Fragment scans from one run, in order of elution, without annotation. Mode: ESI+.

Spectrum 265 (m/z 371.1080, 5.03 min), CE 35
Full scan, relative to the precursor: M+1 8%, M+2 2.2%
m/z: 352.2565; 353.2926; 133.0348; 327.0504; 283.1588; 176.9693; 355.4350; 334.8018; 328.1743; 340.3175; 342.2141; 311.0859; 329.9596; 325.2060; 276.2458; 326.1981; 284.1181; 361.3868; 343.1450; 221.0971; 320.2430; 312.2278; 265.1970; 341.2496; 335.9319; 239.1337; 306.3163; 324.1920
Relative intensity: 100; 92; 82; 80; 79; 74; 69; 62; 53; 52; 52; 44; 29; 28; 28; 25; 24; 23; 21; 18; 18; 16; 15; 15; 14; 13; 13; 13

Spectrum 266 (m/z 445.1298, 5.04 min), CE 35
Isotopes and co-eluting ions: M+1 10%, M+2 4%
m/z: 427.4132; 400.3564; 429.2397; 433.1877; 436.6555; 421.0839; 403.3951; 416.2238; 373.3049; 385.9413; 292.6883; 248.9490; 430.4412; 374.1362; 407.2681; 399.3966; 417.2577; 422.3875; 262.9543; 414.4364; 219.2057; 415.3857; 438.6858; 409.3265; 189.9993; 404.3073; 357.0807; 341.1613
Relative intensity: 100; 77; 64; 51; 36; 34; 33; 30; 25; 24; 23; 22; 22; 22; 21; 21; 20; 20; 19; 19; 19; 19; 19; 16; 16; 15; 15; 14

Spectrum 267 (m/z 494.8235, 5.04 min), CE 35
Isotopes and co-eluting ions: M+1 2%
m/z: 437.2397; 451.2395; 476.4061; 221.1641; 465.5307; 471.7056; 199.0625; 477.2971; 243.1977; 176.9939; 263.1201; 407.3341; 409.4096; 454.1168; 363.3524; 482.9758; 479.1867; 393.3802; 474.6928; 434.9749; 296.8740; 340.2707; 464.2618; 275.2930; 467.4451; 487.4220; 480.2417; 373.3268
Relative intensity: 100; 45; 43; 40; 35; 30; 28; 28; 22; 19; 17; 17; 16; 15; 15; 15; 14; 14; 13; 12; 12; 12; 11; 11; 11; 10; 10; 10

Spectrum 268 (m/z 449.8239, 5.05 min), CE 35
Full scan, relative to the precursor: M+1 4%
m/z: 433.9422; 431.2432; 440.3763; 434.7801; 419.4850; 432.3122; 403.2510; 441.0226; 141.0628; 404.2125; 226.2250; 391.4525; 405.1310; 389.1552; 382.1814; 263.1660; 401.7454; 252.1011; 421.3528; 408.0049; 274.9105; 357.8112; 347.2041; 195.0851; 192.9255; 388.2807; 426.3806; 220.9502
Relative intensity: 100; 83; 43; 39; 36; 32; 31; 26; 25; 24; 22; 22; 22; 21; 21; 20; 20; 17; 17; 16; 15; 15; 13; 13; 13; 13; 11; 11

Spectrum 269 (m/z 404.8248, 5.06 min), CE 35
m/z: 363.9693; 387.3083; 345.2253; 386.1171; 375.2416; 383.8239; 389.0583; 358.2981; 393.0799; 363.0616; 391.1841; 381.2021; 395.2028; 389.6673; 315.1617; 347.1928; 382.3653; 375.9121; 328.0587; 348.2563; 358.9795; 392.0584; 219.0732; 395.8947; 351.0516; 333.0659; 360.2325; 377.3401
Relative intensity: 100; 93; 89; 84; 60; 43; 40; 36; 36; 34; 33; 32; 31; 31; 28; 22; 22; 20; 20; 16; 16; 15; 13; 13; 13; 13; 12; 12

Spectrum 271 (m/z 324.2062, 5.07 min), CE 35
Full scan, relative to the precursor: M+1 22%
m/z: 268.1790; 212.1668
Relative intensity: 100; 4

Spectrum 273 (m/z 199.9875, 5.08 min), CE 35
m/z: 158.8885; 182.0759; 157.8228
Relative intensity: 100; 3; 1

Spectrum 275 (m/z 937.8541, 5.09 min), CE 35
m/z: 918.9818; 417.3723; 415.3932; 893.4578; 891.6512; 910.6158
Relative intensity: 100; 95; 87; 84; 64; 23

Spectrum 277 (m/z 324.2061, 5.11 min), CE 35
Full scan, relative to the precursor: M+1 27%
m/z: 268.1852; 212.0620
Relative intensity: 100; 4

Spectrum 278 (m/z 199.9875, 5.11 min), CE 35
m/z: 158.8640; 182.1135; 176.8276
Relative intensity: 100; 2; 1

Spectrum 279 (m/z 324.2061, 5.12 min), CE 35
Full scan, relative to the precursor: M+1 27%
m/z: 269.1574; 268.2043; 212.0749; 307.1130; 213.2509; 283.9669
Relative intensity: 100; 78; 4; 3; 2; 1

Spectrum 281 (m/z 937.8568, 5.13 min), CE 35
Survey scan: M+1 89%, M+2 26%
m/z: 931.0283; 876.6371; 873.9112; 911.8376; 781.9597; 919.7316; 891.8314; 450.7889; 416.9117; 377.1196; 431.4877; 858.7489; 865.7489; 449.2795
Relative intensity: 100; 54; 53; 45; 40; 39; 33; 30; 29; 26; 21; 11; 9; 8

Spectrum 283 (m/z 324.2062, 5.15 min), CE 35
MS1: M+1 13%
m/z: 268.1680; 212.1404
Relative intensity: 100; 3

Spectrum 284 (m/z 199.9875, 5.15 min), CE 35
m/z: 158.8466; 182.0654
Relative intensity: 100; 2

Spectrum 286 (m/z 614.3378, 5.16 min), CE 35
m/z: 531.6133; 595.8261; 261.1265; 601.7795; 291.1282; 586.1833; 541.9275; 363.2446; 578.3928; 572.9344; 544.6671; 608.7255; 568.4752; 567.7629; 449.1496; 596.6277; 570.8749; 539.8369; 415.1881; 605.7503; 489.1454; 513.1926
Relative intensity: 100; 87; 55; 54; 45; 29; 28; 28; 26; 22; 21; 19; 19; 18; 17; 14; 14; 13; 12; 12; 7; 6

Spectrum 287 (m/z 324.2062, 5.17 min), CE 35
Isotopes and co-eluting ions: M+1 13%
m/z: 269.1931; 268.1444; 307.0742; 213.1429; 212.1182; 284.1919
Relative intensity: 100; 81; 4; 4; 3; 1

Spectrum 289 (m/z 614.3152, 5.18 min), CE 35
m/z: 605.3007; 597.4157; 596.2192; 463.0767; 509.7913; 573.1942; 581.5486; 562.4111; 541.2260; 590.5142; 604.5671; 496.7105; 567.6103; 555.2526; 523.1245; 524.6718; 287.3062; 415.3698
Relative intensity: 100; 48; 47; 46; 38; 34; 23; 23; 22; 21; 19; 16; 14; 12; 7; 7; 5; 5

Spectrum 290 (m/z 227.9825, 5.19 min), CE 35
m/z: 186.9257; 210.1201; 200.0738; 204.8783; 84.0448; 211.0404; 185.8439; 172.0882; 209.2286; 192.0869; 130.1051; 167.9166; 196.8242; 170.9852
Relative intensity: 100; 7; 7; 5; 3; 3; 3; 2; 1; 1; 1; 1; 1; 1

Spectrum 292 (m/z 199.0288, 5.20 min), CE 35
m/z: 158.0174; 82.8751; 97.0307; 111.0782; 121.0798; 94.9817; 107.0555; 68.9658; 93.0207; 80.9697; 181.0783; 100.0135; 114.0930; 125.0334; 78.9013; 139.0829; 67.0197; 109.0783; 156.1664; 71.9844; 171.1191; 86.0501; 96.0979; 163.0177; 135.0515; 180.1688; 83.9545; 98.1019
Relative intensity: 100; 22; 18; 15; 13; 12; 10; 10; 10; 10; 8; 8; 5; 5; 4; 4; 4; 4; 4; 3; 3; 3; 3; 3; 2; 2; 2; 2

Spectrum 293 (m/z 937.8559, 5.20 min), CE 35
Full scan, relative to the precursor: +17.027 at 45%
m/z: 915.6409; 417.4763; 927.5175; 910.4099; 893.0396; 857.0982; 919.1787; 685.7808; 416.8008
Relative intensity: 100; 48; 43; 34; 32; 29; 27; 27; 14

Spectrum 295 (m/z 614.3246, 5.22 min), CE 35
m/z: 596.2268; 569.1965; 454.8320; 471.5339; 566.5037; 537.1851; 510.9816; 519.9036; 265.0146; 579.5926; 466.2078; 329.9313; 568.2245; 483.1841; 570.1834; 548.9689; 556.2403; 533.9337; 502.4166; 609.7420; 597.3701
Relative intensity: 100; 31; 17; 13; 12; 11; 8; 7; 7; 6; 6; 5; 5; 4; 4; 4; 3; 3; 3; 3; 2

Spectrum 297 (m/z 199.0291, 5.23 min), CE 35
m/z: 157.9526; 97.0552; 83.0656; 121.1096; 107.0020; 81.0157; 95.0021; 110.9884; 181.1221; 68.9112; 114.1355; 93.0220; 124.8647; 100.0904; 109.1023; 128.0628; 78.9431; 72.0672; 163.1159; 71.0213; 180.1151; 86.0361; 135.1029; 67.0741; 171.0575; 139.0204; 83.9980; 98.0803
Relative intensity: 100; 19; 17; 13; 12; 11; 11; 11; 9; 8; 7; 7; 6; 6; 5; 5; 5; 4; 4; 4; 4; 4; 4; 4; 3; 2; 2; 2

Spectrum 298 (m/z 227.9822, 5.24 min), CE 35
m/z: 186.9006; 210.1648; 211.1170; 200.1338; 182.2100; 193.1523; 163.9030; 205.1068; 169.1269; 84.0684; 168.1716
Relative intensity: 100; 10; 4; 4; 2; 2; 1; 1; 1; 1; 1

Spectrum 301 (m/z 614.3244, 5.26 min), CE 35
m/z: 558.7023; 592.8734; 610.4245; 587.9647; 595.4316; 396.4830; 597.3882; 596.0860; 573.0163; 451.2287; 594.0773; 603.9584; 538.7560; 215.1826; 524.7698; 570.9014; 355.2869; 554.9651; 266.9469; 567.6523; 518.8446; 411.4971
Relative intensity: 100; 69; 55; 52; 52; 51; 51; 47; 45; 35; 32; 30; 27; 25; 23; 17; 16; 15; 12; 11; 11; 10

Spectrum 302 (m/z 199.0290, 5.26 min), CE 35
m/z: 157.9698; 96.9559; 83.0628; 106.9877; 111.0837; 68.9936; 121.0525; 181.1317; 81.0464; 92.9538; 100.0456; 128.0823; 113.9883; 180.1016; 78.9132; 71.9946; 124.9924; 86.0651; 135.0676; 109.1280; 156.1479; 171.1370; 139.0720; 67.0049; 71.0237; 97.9896; 84.0478; 124.1085
Relative intensity: 100; 19; 17; 14; 13; 11; 11; 10; 9; 9; 7; 6; 6; 5; 4; 4; 4; 4; 3; 3; 3; 2; 2; 2; 2; 2; 2; 2

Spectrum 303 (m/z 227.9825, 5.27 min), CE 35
m/z: 186.9139; 210.0068; 200.0797; 211.1579; 83.9758; 205.0559; 129.8973; 192.1367; 171.1181; 140.0600; 183.0492; 172.1210; 184.8481
Relative intensity: 100; 11; 8; 5; 4; 4; 2; 2; 1; 1; 1; 1; 1

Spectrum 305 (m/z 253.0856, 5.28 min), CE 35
m/z: 235.0642; 151.1103; 211.8845; 216.9794; 207.0280; 225.2369; 197.0902; 129.0459; 126.9636; 178.9738; 199.0446; 170.9023; 223.2638; 209.2417; 193.0791; 237.9671; 234.0706; 175.0614; 156.9369; 237.1914; 205.9646; 188.9221; 133.0384; 185.2074; 99.0629; 152.1554; 187.1786; 239.1699
Relative intensity: 100; 44; 42; 36; 19; 15; 10; 9; 9; 9; 7; 7; 6; 6; 6; 6; 5; 5; 5; 4; 4; 4; 4; 4; 3; 3; 3; 3

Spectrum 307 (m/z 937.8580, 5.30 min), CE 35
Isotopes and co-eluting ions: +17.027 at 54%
m/z: 417.2201; 802.8889; 431.2826; 853.8103; 917.5822; 874.9958; 433.2877; 418.0278; 685.4862; 472.2145; 924.4352; 920.1245; 579.7689; 912.7487
Relative intensity: 100; 39; 31; 22; 16; 15; 13; 12; 11; 8; 7; 6; 6; 4

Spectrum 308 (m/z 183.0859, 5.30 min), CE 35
m/z: 141.8463; 164.9657; 146.9983; 159.8342; 123.1428; 128.9941
Relative intensity: 100; 16; 10; 1; 1; 1

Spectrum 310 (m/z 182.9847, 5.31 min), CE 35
m/z: 141.9426; 165.0585; 147.0475; 155.0522; 129.0257
Relative intensity: 100; 10; 7; 1; 1

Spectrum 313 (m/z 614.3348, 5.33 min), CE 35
m/z: 590.8143; 573.0561; 597.5022; 577.2477; 409.1219; 595.4927; 191.1653; 263.1040; 579.9967; 600.8121; 589.7108; 567.9871; 578.2064; 498.2733; 596.4543; 578.9836; 360.8950
Relative intensity: 100; 59; 30; 29; 24; 21; 20; 15; 9; 8; 7; 7; 7; 6; 5; 5; 4

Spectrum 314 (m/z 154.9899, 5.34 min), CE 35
m/z: 113.8376; 137.0207
Relative intensity: 100; 1

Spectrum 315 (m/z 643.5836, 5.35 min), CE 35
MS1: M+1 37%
m/z: 592.0759; 374.9568; 615.3968; 624.1807; 519.0759; 617.6882; 433.4471; 410.1619; 271.2532; 585.5472; 555.9312; 602.5687; 221.0722; 348.3457; 626.0428; 629.8760; 597.8243
Relative intensity: 100; 99; 78; 56; 52; 44; 32; 23; 23; 22; 20; 11; 11; 11; 10; 9; 7

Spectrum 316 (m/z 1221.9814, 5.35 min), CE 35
m/z: 1090.1313; 990.1383; 878.1029; 978.1648; 778.1064; 890.1940; 766.0455; 1091.1486; 990.8635; 979.2354; 879.2294; 867.1614; 646.1381; 665.8977; 866.2808; 958.0157; 767.2220; 758.1826; 746.1750; 746.8626; 779.5986; 977.5469; 654.0224
Relative intensity: 100; 46; 29; 27; 16; 12; 10; 9; 8; 7; 6; 4; 4; 4; 3; 3; 2; 2; 1; 1; 1; 1; 1

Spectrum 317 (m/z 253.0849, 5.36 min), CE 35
m/z: 234.9456; 150.9308; 225.2061; 212.0867; 197.0748; 207.1545; 127.0309; 224.0736; 217.1065; 211.1547; 238.2048; 129.0227; 175.0552; 171.0866; 177.0174; 205.9003; 209.1416; 231.9206; 165.1361; 233.1013; 189.0333; 134.0258; 120.8503; 149.0666; 181.1081; 163.0768; 151.9895; 133.0442
Relative intensity: 100; 46; 38; 21; 18; 16; 13; 13; 12; 7; 7; 7; 7; 6; 6; 6; 5; 5; 5; 4; 4; 4; 4; 4; 4; 3; 3; 3

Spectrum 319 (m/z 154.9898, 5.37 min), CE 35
m/z: 113.8598; 136.9534
Relative intensity: 100; 1

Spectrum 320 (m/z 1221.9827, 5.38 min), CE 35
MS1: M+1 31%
m/z: 1090.1592; 990.2388; 878.1989; 978.0183; 890.3589; 1091.1729; 778.2335; 665.9623; 991.2251; 958.1149; 765.9791; 755.6093; 966.3268; 655.3063; 766.6769; 654.1598; 858.2002; 866.2288; 979.1095; 754.0034; 767.2861; 633.9437; 959.3855; 779.3171; 1108.2271; 443.0062; 844.0601; 447.2436
Relative intensity: 100; 59; 24; 22; 11; 11; 8; 7; 6; 5; 5; 3; 3; 3; 3; 3; 2; 2; 2; 2; 2; 2; 2; 2; 2; 2; 2; 2

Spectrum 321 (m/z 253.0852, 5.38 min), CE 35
m/z: 235.0697; 151.0386; 212.0107; 207.1119; 177.0412; 238.1894; 129.0328; 197.1996; 217.1096; 127.0055; 210.9484; 239.1678; 175.1397; 189.0972; 179.0658; 123.0098; 152.0836; 223.2282; 81.1118; 105.1040; 231.8750; 210.0753; 234.0114; 187.0135; 99.0014; 204.8976; 233.0085; 169.2182
Relative intensity: 100; 42; 37; 13; 12; 12; 11; 11; 9; 9; 9; 8; 8; 7; 7; 6; 5; 4; 4; 3; 3; 3; 3; 3; 3; 3; 3; 3

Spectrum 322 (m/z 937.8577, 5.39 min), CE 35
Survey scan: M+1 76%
m/z: 910.1540; 417.4104; 418.3025; 435.3091; 431.3035; 915.8567; 851.4749; 416.0759; 885.5176; 806.4375; 663.5780; 685.5916; 432.3467; 877.9556; 741.7825; 681.7036; 686.7252
Relative intensity: 100; 94; 73; 63; 50; 40; 35; 29; 25; 22; 20; 17; 15; 14; 13; 10; 8

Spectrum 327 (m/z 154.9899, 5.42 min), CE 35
m/z: 113.8498; 137.0234
Relative intensity: 100; 2

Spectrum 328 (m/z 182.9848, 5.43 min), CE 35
m/z: 141.8602; 165.0431; 147.0338; 129.0556; 123.0357
Relative intensity: 100; 12; 8; 1; 1

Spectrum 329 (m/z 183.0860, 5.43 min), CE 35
m/z: 141.9050; 165.0201; 147.0404; 159.8818; 128.9591; 155.0326; 138.9301
Relative intensity: 100; 15; 7; 2; 2; 1; 1

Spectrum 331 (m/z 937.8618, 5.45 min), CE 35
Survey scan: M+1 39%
m/z: 929.5517; 894.6523; 899.6526; 451.3956; 877.9150; 431.2181; 417.4615; 916.0103; 843.2771; 920.4152; 893.0388; 685.6093; 416.7772; 902.1056; 665.2073; 900.8204; 450.4446
Relative intensity: 100; 70; 56; 48; 46; 43; 43; 39; 37; 36; 34; 28; 25; 21; 16; 15; 9

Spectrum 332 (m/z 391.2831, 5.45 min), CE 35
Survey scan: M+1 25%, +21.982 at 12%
m/z: 149.0904; 150.0671; 351.1084; 374.4410; 167.0309; 279.1983; 368.9184; 260.9983; 373.4124; 280.1229; 167.9736; 346.0620; 237.1282; 345.1673; 253.8453; 333.3850; 225.9906; 259.9591; 292.2383; 365.2019; 202.2225; 261.7871; 265.9435; 372.1822; 357.2146; 319.1096; 276.2394; 324.1718
Relative intensity: 100; 64; 36; 36; 34; 26; 16; 15; 12; 11; 10; 9; 7; 7; 5; 5; 5; 4; 4; 4; 4; 4; 4; 4; 3; 3; 3; 3

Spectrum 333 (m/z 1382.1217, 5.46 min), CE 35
m/z: 1367.9147; 646.3356; 1253.7527
Relative intensity: 100; 63; 30

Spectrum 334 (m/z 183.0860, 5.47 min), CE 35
m/z: 141.8582; 165.0635; 147.0503; 128.9740; 138.9670
Relative intensity: 100; 16; 8; 2; 1

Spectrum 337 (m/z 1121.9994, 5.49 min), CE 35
m/z: 990.1561; 890.1901; 878.2217; 778.2148; 991.1263; 879.1154; 970.2731; 790.1145; 678.1915; 891.1729; 766.2916; 779.0630; 766.9824; 898.1874; 1103.7814; 679.0588; 1102.2921; 666.0852; 1069.4935; 758.3741; 455.1331; 555.1700; 791.3519; 746.1201; 664.5873; 566.0474; 754.0271; 1099.2712
Relative intensity: 100; 44; 35; 16; 14; 14; 10; 10; 9; 8; 7; 6; 6; 4; 4; 4; 2; 2; 2; 2; 2; 2; 2; 2; 2; 1; 1; 1

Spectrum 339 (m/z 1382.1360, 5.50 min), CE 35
m/z: 1307.2076; 1127.0345
Relative intensity: 100; 69

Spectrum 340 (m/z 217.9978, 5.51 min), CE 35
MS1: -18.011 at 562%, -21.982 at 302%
m/z: 176.9416; 199.8632; 202.1618; 190.0184; 172.1207; 174.0788; 194.7716; 203.0511; 173.0825; 161.1407; 189.0808; 175.0676; 187.2012; 132.0323; 158.1361; 130.1417; 95.0447; 200.9145; 190.7824; 133.1704; 155.0773; 181.9471; 188.1397; 105.0126; 118.0867; 185.1466; 147.1486; 120.9058
Relative intensity: 100; 96; 25; 22; 16; 13; 11; 11; 8; 5; 5; 4; 4; 3; 3; 3; 3; 3; 2; 2; 2; 2; 2; 2; 1; 1; 1; 1

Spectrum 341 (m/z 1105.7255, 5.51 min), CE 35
m/z: 1100.6664; 1069.8762
Relative intensity: 100; 44

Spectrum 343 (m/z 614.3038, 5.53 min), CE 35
m/z: 568.0949; 595.0101; 542.2851; 596.0987; 569.3632; 487.7365; 490.0320; 534.9614; 485.2312; 552.2321; 223.1932; 573.2959; 269.0083; 294.2753; 446.3070; 533.8148; 597.1690; 590.2375; 570.8348
Relative intensity: 100; 100; 90; 79; 77; 66; 63; 59; 58; 39; 34; 33; 31; 31; 30; 27; 22; 20; 14

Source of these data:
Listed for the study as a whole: Petroselinum crispum, blank sample
Instrument: LTQ-FT (Thermo Fisher Scientific)
This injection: organism: Petroselinum crispum; cultivar: Paramount; treatment: cultivation shelf grown; tissue: root
Title: LC-MS analysis of parsley
